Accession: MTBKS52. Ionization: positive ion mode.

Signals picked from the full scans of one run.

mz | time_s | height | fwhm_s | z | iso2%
100.507 | 196 | 1.2e1 | 10 | - | -
115.073 | 196 | 9.1e0 | 3 | - | -
112.953 | 196 | 9.2e0 | 6 | - | -
186.951 | 197 | 2.6e1 | 5 | - | -
265.142 | 197 | 1.0e1 | 2 | - | -
141.957 | 198 | 3.9e1 | 15 | - | -
149.950 | 198 | 9.1e0 | 8 | - | -
128.948 | 198 | 5.6e1 | 14 | - | -
494.156 | 198 | 1.4e1 | 3 | - | -
138.978 | 199 | 8.1e0 | 7 | - | -
113.962 | 199 | 5.4e1 | 40 | - | -
156.974 | 199 | 1.1e1 | 4 | - | -
110.015 | 200 | 1.3e1 | 2 | - | -
112.016 | 200 | 1.0e1 | 17 | - | -
111.984 | 200 | 8.0e0 | 8 | - | -
231.168 | 201 | 5.9e1 | 3 | - | -
730.144 | 201 | 3.3e1 | 3 | - | -
757.180 | 201 | 3.1e1 | 4 | - | -
263.142 | 201 | 9.9e0 | 5 | - | -
143.950 | 201 | 9.1e0 | 5 | - | -
145.927 | 202 | 1.2e1 | 5 | - | -
186.953 | 203 | 3.3e1 | 11 | - | -
111.017 | 204 | 2.5e1 | 15 | - | -
171.992 | 206 | 8.1e0 | 8 | - | -
149.954 | 208 | 8.1e0 | 5 | - | -
114.969 | 208 | 1.1e1 | 9 | - | -
145.927 | 209 | 9.1e0 | 3 | - | -
115.958 | 211 | 8.1e0 | 5 | - | -
100.508 | 213 | 1.0e1 | 14 | - | -
233.982 | 214 | 1.5e1 | 2 | - | -
111.014 | 214 | 2.4e1 | 6 | - | -
117.930 | 215 | 9.2e0 | 2 | - | -
613.127 | 217 | 4.5e1 | 4 | - | -
693.069 | 217 | 6.2e1 | 5 | - | -
579.126 | 217 | 3.0e1 | 3 | - | -
584.322 | 217 | 1.3e1 | 3 | - | -
436.162 | 218 | 3.0e1 | 6 | - | -
110.017 | 219 | 1.3e1 | 9 | - | -
145.924 | 219 | 1.3e1 | 5 | - | -
501.108 | 219 | 8.1e0 | 4 | - | -
177.052 | 219 | 5.1e1 | 4 | - | -
141.957 | 219 | 3.8e1 | 8 | - | -
368.101 | 220 | 1.2e1 | 3 | - | -
467.108 | 221 | 4.7e1 | 3 | - | -
126.954 | 221 | 8.1e0 | 4 | - | -
128.949 | 222 | 5.2e1 | 22 | 1 | -
436.168 | 222 | 2.0e1 | 4 | - | -
158.003 | 223 | 1.5e1 | 3 | - | -
114.969 | 224 | 9.1e0 | 8 | - | -
128.946 | 224 | 4.4e1 | 5 | - | -
145.929 | 224 | 2.0e1 | 4 | - | -
115.960 | 224 | 9.8e0 | 4 | - | -
420.246 | 226 | 1.3e1 | 3 | - | -
111.978 | 226 | 1.2e1 | 4 | - | -
156.966 | 226 | 1.0e1 | 4 | - | -
158.002 | 227 | 1.5e1 | 4 | - | -
186.951 | 227 | 3.1e1 | 4 | - | -
406.160 | 228 | 3.8e1 | 7 | - | -
433.103 | 228 | 1.6e1 | 6 | - | -
634.550 | 228 | 1.5e1 | 3 | - | -
675.089 | 228 | 1.1e1 | 5 | - | -
100.506 | 228 | 8.1e0 | 3 | - | -
603.121 | 228 | 5.8e1 | 5 | - | -
563.131 | 228 | 5.6e1 | 4 | - | -
406.154 | 228 | 5.2e1 | 6 | - | -
110.016 | 228 | 1.2e1 | 9 | - | -
1161.270 | 229 | 2.6e1 | 3 | - | -
177.050 | 229 | 2.3e1 | 2 | - | -
585.128 | 229 | 1.4e1 | 4 | - | -
145.923 | 230 | 1.0e1 | 3 | - | -
595.140 | 231 | 3.4e1 | 4 | - | -
157.997 | 231 | 1.8e1 | 6 | - | -
933.234 | 231 | 8.1e0 | 3 | - | -
598.123 | 231 | 8.1e0 | 3 | - | -
580.132 | 232 | 6.2e1 | 7 | - | -
406.159 | 232 | 5.2e1 | 4 | - | -
597.132 | 232 | 2.2e1 | 6 | - | -
338.540 | 232 | 1.9e1 | 5 | - | -
409.165 | 233 | 2.9e1 | 3 | - | -
432.250 | 233 | 1.2e1 | 3 | - | -
141.956 | 234 | 3.1e1 | 12 | - | -
233.080 | 234 | 6.3e1 | 3 | - | -
111.020 | 235 | 2.4e1 | 5 | - | -
177.054 | 235 | 1.9e1 | 5 | - | -
614.431 | 235 | 4.9e1 | 3 | - | -
450.102 | 235 | 3.6e1 | 3 | - | -
1275.199 | 236 | 6.6e1 | 3 | - | -
333.030 | 236 | 3.4e1 | 3 | - | -
649.104 | 236 | 1.9e1 | 3 | - | -
627.127 | 236 | 3.3e1 | 3 | - | -
757.197 | 238 | 4.9e1 | 2 | - | -
158.000 | 238 | 1.2e1 | 4 | - | -
117.931 | 238 | 1.0e1 | 4 | - | -
111.981 | 238 | 1.6e1 | 3 | - | -
640.251 | 238 | 1.5e1 | 3 | - | -
112.014 | 239 | 1.6e1 | 7 | - | -
115.965 | 239 | 1.1e1 | 4 | - | -
113.962 | 239 | 5.6e1 | 32 | - | -
111.984 | 239 | 1.3e1 | 6 | - | -
112.955 | 239 | 1.2e1 | 5 | - | -
